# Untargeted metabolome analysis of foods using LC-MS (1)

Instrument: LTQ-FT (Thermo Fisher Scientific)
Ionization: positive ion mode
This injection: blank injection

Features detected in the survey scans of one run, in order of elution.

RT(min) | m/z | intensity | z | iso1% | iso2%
72.58 | 376.287 | 2.7e3 | - | - | -
72.61 | 373.240 | 4.6e3 | - | - | -
72.61 | 357.245 | 2.8e3 | - | - | -
72.61 | 360.238 | 2.5e3 | - | - | -
72.64 | 424.929 | 3.7e3 | - | - | -
72.64 | 920.656 | 2.7e3 | - | - | -
72.67 | 343.266 | 4.9e3 | - | - | -
72.74 | 1104.804 | 3.3e3 | - | - | -
72.80 | 1110.437 | 2.6e3 | - | - | -
72.83 | 507.168 | 4.4e3 | - | - | -
72.83 | 359.261 | 4.2e3 | - | - | -
72.86 | 355.229 | 4.5e3 | - | - | -
72.86 | 395.222 | 2.7e3 | - | - | -
72.92 | 445.222 | 4.2e3 | - | - | -
72.95 | 378.285 | 4.3e3 | - | - | -
72.99 | 506.153 | 4.2e3 | - | - | -
73.08 | 394.562 | 5.9e3 | - | - | -
73.08 | 253.061 | 4.0e3 | - | - | -
73.11 | 859.113 | 4.9e3 | - | - | -
73.11 | 253.068 | 3.7e3 | - | - | -
73.13 | 253.096 | 5.1e3 | - | - | -
73.13 | 311.221 | 4.6e3 | - | - | -
73.16 | 650.086 | 4.2e3 | - | - | -
73.18 | 253.072 | 4.3e3 | - | - | -
73.21 | 253.095 | 6.1e3 | - | - | -
73.21 | 253.102 | 4.9e3 | - | - | -
73.21 | 253.106 | 3.7e3 | - | - | -
73.21 | 253.306 | 3.1e3 | - | - | -
73.24 | 127.330 | 5.9e3 | - | - | -
73.24 | 789.191 | 5.9e3 | - | - | -
73.36 | 431.243 | 6.1e3 | - | - | -
73.36 | 359.261 | 5.2e3 | - | - | -
73.43 | 373.240 | 5.4e3 | - | - | -
73.46 | 357.245 | 3.1e3 | - | - | -
73.46 | 392.286 | 2.8e3 | - | - | -
73.49 | 920.634 | 5.8e3 | - | - | -
73.49 | 424.915 | 5.6e3 | - | - | -
73.49 | 502.177 | 5.4e3 | - | - | -
73.49 | 327.271 | 3.7e3 | - | - | -
73.49 | 368.263 | 3.5e3 | - | - | -
73.49 | 448.538 | 2.5e3 | - | - | -
73.52 | 690.468 | 3.3e3 | - | - | -
73.60 | 426.287 | 4.8e3 | - | - | -
73.60 | 378.284 | 3.2e3 | - | - | -
73.66 | 341.250 | 4.8e3 | - | - | -
73.66 | 327.271 | 4.4e3 | - | - | -
73.66 | 460.341 | 3.3e3 | - | - | -
73.66 | 368.275 | 2.5e3 | - | - | -
73.70 | 359.261 | 4.8e3 | - | - | -
73.76 | 249.206 | 4.1e3 | - | - | -
73.76 | 378.285 | 4.0e3 | - | - | -
73.80 | 378.248 | 3.6e3 | - | - | -
73.80 | 440.267 | 3.1e3 | - | - | -
73.83 | 390.267 | 2.5e3 | - | - | -
73.86 | 392.287 | 2.8e3 | - | - | -
73.90 | 359.261 | 4.5e3 | - | - | -
73.96 | 327.271 | 5.4e3 | 1 | 19 | -
73.96 | 311.221 | 4.6e3 | - | - | -
73.96 | 394.586 | 3.8e3 | - | - | -
73.96 | 460.347 | 3.0e3 | - | - | -
73.96 | 422.295 | 2.6e3 | - | - | -
73.99 | 373.240 | 4.3e3 | - | - | -
73.99 | 369.224 | 2.6e3 | - | - | -
74.03 | 360.274 | 2.8e3 | - | - | -
74.06 | 311.221 | 4.9e3 | - | - | -
74.06 | 1380.971 | 3.6e3 | - | - | -
74.06 | 297.242 | 3.2e3 | - | - | -
74.06 | 1104.795 | 2.6e3 | - | - | -
74.13 | 355.230 | 4.4e3 | - | - | -
74.16 | 392.287 | 2.8e3 | - | - | -
74.19 | 552.422 | 5.2e3 | - | - | -
74.19 | 440.267 | 3.7e3 | - | - | -
74.19 | 394.591 | 3.7e3 | - | - | -
74.19 | 357.245 | 2.9e3 | - | - | -
74.19 | 502.203 | 2.8e3 | - | - | -
74.26 | 297.242 | 3.6e3 | - | - | -
74.30 | 552.412 | 5.6e3 | - | - | -
74.30 | 789.143 | 5.2e3 | - | - | -
74.30 | 502.194 | 3.2e3 | - | - | -
74.37 | 552.401 | 4.1e3 | - | - | -
74.37 | 1380.941 | 3.6e3 | - | - | -
74.37 | 376.287 | 3.4e3 | - | - | -
74.37 | 360.274 | 3.1e3 | - | - | -
74.37 | 1104.769 | 2.6e3 | - | - | -
74.40 | 327.271 | 5.3e3 | - | - | -
74.40 | 440.267 | 3.9e3 | - | - | -
74.40 | 920.646 | 2.6e3 | - | - | -
74.50 | 311.221 | 4.1e3 | - | - | -
74.53 | 458.278 | 2.8e3 | - | - | -
74.56 | 394.564 | 2.6e3 | - | - | -
74.60 | 789.107 | 4.9e3 | - | - | -
74.60 | 422.293 | 2.9e3 | - | - | -
74.60 | 1104.747 | 2.6e3 | - | - | -
74.60 | 460.324 | 2.5e3 | - | - | -
74.63 | 789.122 | 5.5e3 | - | - | -
74.63 | 552.393 | 4.6e3 | - | - | -
74.63 | 394.569 | 4.1e3 | - | - | -
74.63 | 424.920 | 3.5e3 | - | - | -
74.63 | 460.332 | 3.1e3 | - | - | -
74.63 | 394.298 | 2.8e3 | - | - | -
74.73 | 392.287 | 3.0e3 | - | - | -
74.73 | 360.274 | 2.8e3 | - | - | -
74.73 | 422.256 | 2.7e3 | - | - | -
74.76 | 440.267 | 3.7e3 | - | - | -
74.79 | 297.242 | 3.7e3 | - | - | -
74.79 | 552.433 | 2.5e3 | - | - | -
74.82 | 373.240 | 5.6e3 | - | - | -
74.82 | 552.418 | 4.7e3 | - | - | -
74.82 | 424.936 | 3.6e3 | - | - | -
74.82 | 357.245 | 3.1e3 | - | - | -
74.85 | 789.156 | 5.1e3 | - | - | -
74.85 | 394.586 | 3.5e3 | - | - | -
74.85 | 460.345 | 2.7e3 | - | - | -
74.85 | 502.199 | 2.6e3 | - | - | -
74.92 | 311.221 | 4.7e3 | - | - | -
74.92 | 378.248 | 3.2e3 | - | - | -
74.96 | 254.089 | 4.8e3 | - | - | -
74.96 | 424.942 | 3.5e3 | - | - | -
74.99 | 552.404 | 3.6e3 | - | - | -
74.99 | 460.339 | 2.5e3 | - | - | -
75.02 | 690.500 | 6.1e3 | - | - | -
75.02 | 613.779 | 5.9e3 | - | - | -
75.02 | 376.287 | 4.1e3 | - | - | -
75.02 | 789.142 | 4.1e3 | - | - | -
75.02 | 394.576 | 3.4e3 | - | - | -
75.05 | 613.771 | 5.7e3 | - | - | -
75.05 | 311.221 | 5.0e3 | - | - | -
75.05 | 297.242 | 4.0e3 | 1 | 26 | -
75.05 | 552.393 | 3.9e3 | - | - | -
75.05 | 357.245 | 3.2e3 | - | - | -
75.05 | 424.924 | 3.0e3 | - | - | -
75.05 | 394.572 | 2.9e3 | - | - | -
75.09 | 254.089 | 4.6e3 | - | - | -
75.09 | 440.267 | 3.8e3 | - | - | -
75.13 | 552.416 | 4.2e3 | - | - | -
75.13 | 392.287 | 3.1e3 | - | - | -
75.19 | 920.664 | 2.7e3 | - | - | -
75.23 | 327.271 | 5.6e3 | 1 | 29 | -
75.23 | 502.193 | 2.9e3 | - | - | -
75.26 | 690.477 | 6.1e3 | - | - | -
75.26 | 613.761 | 5.4e3 | - | - | -
75.26 | 378.285 | 4.1e3 | - | - | -
75.33 | 254.089 | 4.3e3 | - | - | -
75.33 | 355.230 | 3.8e3 | - | - | -
75.36 | 394.591 | 3.8e3 | - | - | -
75.36 | 360.274 | 3.2e3 | 1 | 38 | -
75.39 | 359.261 | 5.5e3 | - | - | -
75.39 | 297.242 | 4.6e3 | - | - | -
75.39 | 378.285 | 4.1e3 | - | - | -
75.39 | 413.233 | 3.2e3 | - | - | -
75.39 | 369.224 | 2.6e3 | - | - | -
75.43 | 311.221 | 5.7e3 | 1 | 26 | -
75.43 | 378.248 | 2.9e3 | 1 | 28 | -
75.46 | 357.245 | 2.7e3 | - | - | -
75.50 | 613.764 | 6.1e3 | - | - | -
75.50 | 690.480 | 6.0e3 | - | - | -
75.50 | 552.388 | 3.8e3 | - | - | -
75.53 | 249.206 | 3.9e3 | - | - | -
75.53 | 424.936 | 2.9e3 | - | - | -
75.63 | 373.240 | 5.6e3 | - | - | -
75.63 | 297.242 | 3.7e3 | - | - | -
75.63 | 458.278 | 2.7e3 | - | - | -
75.66 | 311.221 | 5.0e3 | - | - | -
75.66 | 378.248 | 3.0e3 | - | - | -
75.69 | 355.230 | 4.5e3 | - | - | -
75.69 | 920.643 | 2.7e3 | - | - | -
75.69 | 1104.763 | 2.5e3 | - | - | -
75.72 | 789.129 | 4.9e3 | - | - | -
75.72 | 422.256 | 3.1e3 | - | - | -
75.79 | 390.303 | 2.7e3 | - | - | -
75.82 | 789.159 | 4.0e3 | - | - | -
75.82 | 424.942 | 2.6e3 | - | - | -
75.86 | 690.516 | 5.2e3 | - | - | -
75.86 | 376.287 | 4.6e3 | - | - | -
75.86 | 413.233 | 3.5e3 | - | - | -
75.86 | 552.415 | 3.1e3 | - | - | -
75.89 | 394.571 | 3.2e3 | - | - | -
75.89 | 424.922 | 3.2e3 | - | - | -
75.92 | 552.399 | 4.5e3 | - | - | -
75.92 | 360.274 | 3.8e3 | - | - | -
75.92 | 460.330 | 2.5e3 | - | - | -
75.92 | 365.272 | 2.5e3 | - | - | -
75.95 | 297.242 | 3.8e3 | - | - | -
75.98 | 690.481 | 5.7e3 | - | - | -
75.98 | 613.764 | 5.5e3 | - | - | -
75.98 | 552.389 | 3.8e3 | - | - | -
75.98 | 424.918 | 2.8e3 | - | - | -
75.98 | 832.505 | 2.7e3 | 1 | 50 | -
75.98 | 394.298 | 2.6e3 | - | - | -
76.01 | 440.267 | 4.9e3 | - | - | -
76.05 | 392.287 | 3.0e3 | - | - | -
76.08 | 413.233 | 3.4e3 | - | - | -
76.11 | 327.271 | 5.8e3 | - | - | -
76.11 | 376.287 | 4.0e3 | - | - | -
76.11 | 394.298 | 3.1e3 | - | - | -
76.14 | 690.468 | 4.6e3 | - | - | -
76.14 | 552.379 | 3.4e3 | - | - | -
76.14 | 422.293 | 3.0e3 | - | - | -
76.14 | 424.912 | 2.8e3 | - | - | -
76.14 | 690.454 | 2.8e3 | - | - | -
76.14 | 394.563 | 2.5e3 | - | - | -
76.17 | 613.752 | 3.5e3 | - | - | -
76.17 | 378.248 | 3.3e3 | - | - | -
76.17 | 789.096 | 2.6e3 | - | - | -
76.20 | 373.240 | 5.7e3 | - | - | -
76.20 | 449.148 | 3.0e3 | - | - | -
76.26 | 788.478 | 4.3e3 | 1 | 35 | -
76.26 | 1380.946 | 4.2e3 | - | - | -
76.26 | 394.576 | 3.4e3 | - | - | -
76.26 | 1104.774 | 2.5e3 | - | - | -
76.26 | 920.644 | 2.5e3 | - | - | -
76.29 | 424.928 | 3.5e3 | - | - | -
76.29 | 360.274 | 3.4e3 | - | - | -
76.33 | 357.245 | 3.3e3 | - | - | -
76.39 | 744.452 | 4.7e3 | 1 | 42 | -
76.39 | 297.242 | 4.0e3 | - | - | -
76.39 | 920.657 | 2.7e3 | - | - | -
76.42 | 311.221 | 5.4e3 | - | - | -
76.42 | 394.298 | 3.5e3 | - | - | -
76.42 | 355.230 | 3.4e3 | 1 | 27 | -
76.42 | 378.248 | 2.6e3 | 1 | 28 | -
76.48 | 552.418 | 4.1e3 | - | - | -
76.48 | 424.938 | 3.4e3 | - | - | -
76.48 | 394.588 | 3.0e3 | - | - | -
76.48 | 458.278 | 2.6e3 | - | - | -
76.51 | 613.807 | 4.3e3 | - | - | -
76.51 | 357.245 | 3.3e3 | - | - | -
76.54 | 552.411 | 4.6e3 | - | - | -
76.54 | 394.298 | 3.4e3 | - | - | -
76.54 | 920.557 | 2.7e3 | - | - | -
76.58 | 789.124 | 4.6e3 | - | - | -
76.58 | 360.274 | 3.6e3 | - | - | -
76.61 | 613.768 | 6.0e3 | - | - | -
76.61 | 700.426 | 5.1e3 | 1 | 47 | -
76.61 | 378.248 | 2.8e3 | - | - | -
76.67 | 311.221 | 5.3e3 | 1 | 27 | -
76.67 | 394.577 | 3.9e3 | - | - | -
76.67 | 392.287 | 3.1e3 | - | - | -
76.70 | 378.285 | 5.0e3 | - | - | -
76.73 | 424.931 | 4.1e3 | - | - | -
76.76 | 876.531 | 5.2e3 | 1 | 53 | -
76.76 | 656.399 | 4.3e3 | 1 | 41 | -
76.76 | 552.418 | 3.3e3 | - | - | -
76.76 | 378.248 | 3.0e3 | - | - | -
76.82 | 369.224 | 2.7e3 | - | - | -
76.85 | 552.404 | 4.8e3 | - | - | -
76.85 | 460.340 | 2.8e3 | - | - | -
76.89 | 789.140 | 5.2e3 | - | - | -
76.89 | 357.245 | 3.3e3 | - | - | -
76.89 | 344.269 | 2.6e3 | - | - | -
76.92 | 394.571 | 3.3e3 | - | - | -
76.95 | 360.274 | 3.4e3 | - | - | -
77.02 | 355.230 | 3.6e3 | - | - | -
77.05 | 440.267 | 3.4e3 | 1 | 35 | -
77.05 | 612.374 | 2.9e3 | 1 | 55 | -
77.08 | 690.520 | 6.1e3 | - | - | -
77.08 | 613.797 | 5.9e3 | - | - | -
77.08 | 424.941 | 2.8e3 | - | - | -
77.11 | 789.151 | 5.1e3 | 3 | 145 | -
77.11 | 424.935 | 3.9e3 | - | - | -
77.11 | 249.206 | 3.2e3 | - | - | -
77.11 | 365.272 | 3.1e3 | - | - | -
77.11 | 771.450 | 2.7e3 | 1 | 52 | -
77.14 | 460.343 | 2.8e3 | - | - | -
77.17 | 311.221 | 6.0e3 | - | - | -
77.17 | 789.164 | 4.2e3 | - | - | -
77.17 | 552.420 | 3.8e3 | - | - | -
77.23 | 376.287 | 5.2e3 | 1 | 21 | -
77.23 | 394.582 | 4.3e3 | - | - | -
77.23 | 345.282 | 3.0e3 | - | - | -
77.26 | 1380.960 | 4.1e3 | - | - | -
77.26 | 1104.785 | 3.0e3 | - | - | -
77.29 | 727.426 | 4.3e3 | 1 | 34 | -
77.33 | 422.256 | 3.1e3 | - | - | -
77.33 | 394.569 | 2.8e3 | - | - | -
77.36 | 552.396 | 4.3e3 | - | - | -
77.36 | 249.206 | 2.9e3 | - | - | -
77.36 | 552.385 | 2.5e3 | - | - | -
77.39 | 360.274 | 3.8e3 | - | - | -
77.39 | 369.224 | 2.8e3 | - | - | -
77.42 | 357.245 | 4.5e3 | - | - | -
77.42 | 344.269 | 2.5e3 | - | - | -
77.46 | 458.278 | 2.8e3 | - | - | -
77.49 | 552.412 | 4.7e3 | - | - | -
77.49 | 394.585 | 3.3e3 | - | - | -
77.49 | 502.195 | 2.8e3 | - | - | -
77.49 | 460.347 | 2.6e3 | - | - | -
77.52 | 613.770 | 5.5e3 | - | - | -
77.55 | 344.269 | 2.5e3 | - | - | -
77.58 | 683.399 | 4.2e3 | 1 | 40 | -
77.58 | 460.329 | 2.5e3 | - | - | -
77.61 | 297.242 | 4.5e3 | - | - | -
77.61 | 402.357 | 4.1e3 | 1 | 31 | -
77.64 | 311.221 | 6.1e3 | - | - | -
77.64 | 392.287 | 2.9e3 | - | - | -
77.68 | 460.337 | 2.6e3 | - | - | -
77.68 | 422.257 | 2.6e3 | - | - | -
77.71 | 424.927 | 3.4e3 | - | - | -
77.74 | 789.132 | 4.8e3 | - | - | -
77.74 | 1380.942 | 3.7e3 | - | - | -
77.74 | 365.272 | 3.5e3 | - | - | -
77.74 | 394.573 | 3.5e3 | - | - | -
77.74 | 520.461 | 2.8e3 | - | - | -
77.74 | 249.206 | 2.6e3 | - | - | -
77.78 | 355.230 | 4.3e3 | 1 | 23 | -
77.78 | 422.293 | 2.8e3 | - | - | -
77.78 | 502.181 | 2.5e3 | - | - | -
77.81 | 458.278 | 3.4e3 | - | - | -
77.81 | 552.384 | 3.0e3 | - | - | -
77.81 | 424.912 | 2.6e3 | - | - | -
77.81 | 369.224 | 2.5e3 | - | - | -
77.84 | 639.373 | 2.8e3 | - | - | -
77.87 | 373.240 | 5.9e3 | - | - | -
77.87 | 297.242 | 4.4e3 | - | - | -
77.91 | 357.245 | 3.8e3 | - | - | -
77.91 | 422.256 | 3.1e3 | 1 | 39 | -
77.91 | 920.671 | 3.1e3 | - | - | -
77.91 | 502.195 | 2.7e3 | - | - | -
77.94 | 283.263 | 2.6e3 | - | - | -
77.94 | 342.254 | 2.5e3 | - | - | -
77.97 | 369.225 | 2.5e3 | - | - | -
78.00 | 789.157 | 5.2e3 | - | - | -
78.00 | 424.937 | 3.7e3 | - | - | -
78.00 | 422.293 | 2.9e3 | - | - | -
78.04 | 613.802 | 5.5e3 | - | - | -
78.04 | 552.422 | 3.6e3 | - | - | -
78.10 | 920.650 | 2.8e3 | - | - | -
78.10 | 422.256 | 2.7e3 | - | - | -
78.10 | 595.347 | 2.6e3 | 1 | 41 | -
78.13 | 378.285 | 5.8e3 | 1 | 23 | -
78.13 | 381.243 | 2.5e3 | - | - | -
78.16 | 297.242 | 4.8e3 | - | - | -
78.16 | 355.230 | 4.2e3 | 1 | 26 | -
78.16 | 458.278 | 3.8e3 | - | - | -
78.20 | 378.248 | 2.9e3 | - | - | -
78.20 | 392.287 | 2.6e3 | - | - | -
78.23 | 311.221 | 6.1e3 | - | - | -
78.26 | 365.272 | 2.8e3 | - | - | -
78.30 | 789.142 | 5.0e3 | - | - | -
78.30 | 452.249 | 2.7e3 | - | - | -
78.33 | 360.274 | 3.5e3 | - | - | -
78.33 | 381.243 | 2.5e3 | - | - | -
78.36 | 394.298 | 5.0e3 | - | - | -
78.36 | 394.572 | 3.8e3 | - | - | -
78.36 | 424.923 | 3.8e3 | - | - | -
78.39 | 283.263 | 2.6e3 | - | - | -
78.43 | 613.754 | 6.2e3 | - | - | -
78.43 | 690.470 | 5.8e3 | - | - | -
78.43 | 789.116 | 5.5e3 | - | - | -
78.43 | 394.565 | 3.9e3 | - | - | -
78.52 | 690.454 | 5.5e3 | - | - | -
78.52 | 524.321 | 3.7e3 | 1 | 46 | -
78.52 | 552.376 | 3.5e3 | - | - | -
78.52 | 841.122 | 3.4e3 | - | - | -
78.52 | 394.553 | 3.0e3 | - | - | -
78.55 | 552.387 | 4.7e3 | - | - | -
78.55 | 460.324 | 2.8e3 | - | - | -
78.59 | 360.274 | 3.4e3 | - | - | -
78.62 | 249.206 | 3.2e3 | - | - | -
78.65 | 690.492 | 6.1e3 | - | - | -
78.65 | 552.397 | 3.8e3 | - | - | -
78.65 | 344.269 | 3.0e3 | - | - | -
78.65 | 422.257 | 2.9e3 | - | - | -
78.65 | 502.185 | 2.7e3 | - | - | -
78.65 | 394.574 | 2.6e3 | - | - | -
78.68 | 613.773 | 6.0e3 | - | - | -
78.72 | 392.287 | 2.9e3 | - | - | -
78.72 | 283.263 | 2.8e3 | - | - | -
78.74 | 424.933 | 3.6e3 | - | - | -
78.78 | 297.242 | 4.2e3 | - | - | -
78.78 | 431.243 | 2.7e3 | - | - | -
78.85 | 789.150 | 4.8e3 | - | - | -
78.85 | 690.521 | 4.6e3 | - | - | -
78.85 | 390.303 | 3.2e3 | 1 | 32 | -
78.85 | 342.254 | 2.8e3 | - | - | -
78.88 | 378.285 | 3.9e3 | - | - | -
78.88 | 1380.972 | 3.7e3 | - | - | -
78.88 | 413.233 | 3.0e3 | - | - | -
78.91 | 408.277 | 6.0e3 | - | - | -
78.91 | 357.245 | 2.9e3 | - | - | -
78.91 | 394.562 | 2.7e3 | - | - | -
78.94 | 344.269 | 3.2e3 | - | - | -
78.98 | 283.263 | 2.7e3 | - | - | -
78.98 | 365.272 | 2.6e3 | - | - | -
78.98 | 313.237 | 2.6e3 | - | - | -
79.01 | 613.795 | 5.8e3 | - | - | -
79.01 | 552.416 | 3.3e3 | - | - | -
79.01 | 332.279 | 2.7e3 | - | - | -
79.04 | 789.119 | 5.0e3 | - | - | -
79.04 | 552.392 | 4.6e3 | - | - | -
79.04 | 1104.761 | 2.5e3 | - | - | -
79.07 | 394.567 | 3.7e3 | - | - | -
79.07 | 392.287 | 2.5e3 | - | - | -
79.11 | 440.267 | 4.8e3 | - | - | -
79.11 | 381.243 | 3.1e3 | - | - | -
79.14 | 690.500 | 5.2e3 | - | - | -
79.18 | 458.278 | 3.5e3 | - | - | -
79.24 | 297.242 | 4.7e3 | 1 | 25 | -
79.24 | 789.132 | 4.7e3 | - | - | -
79.24 | 424.924 | 3.6e3 | - | - | -
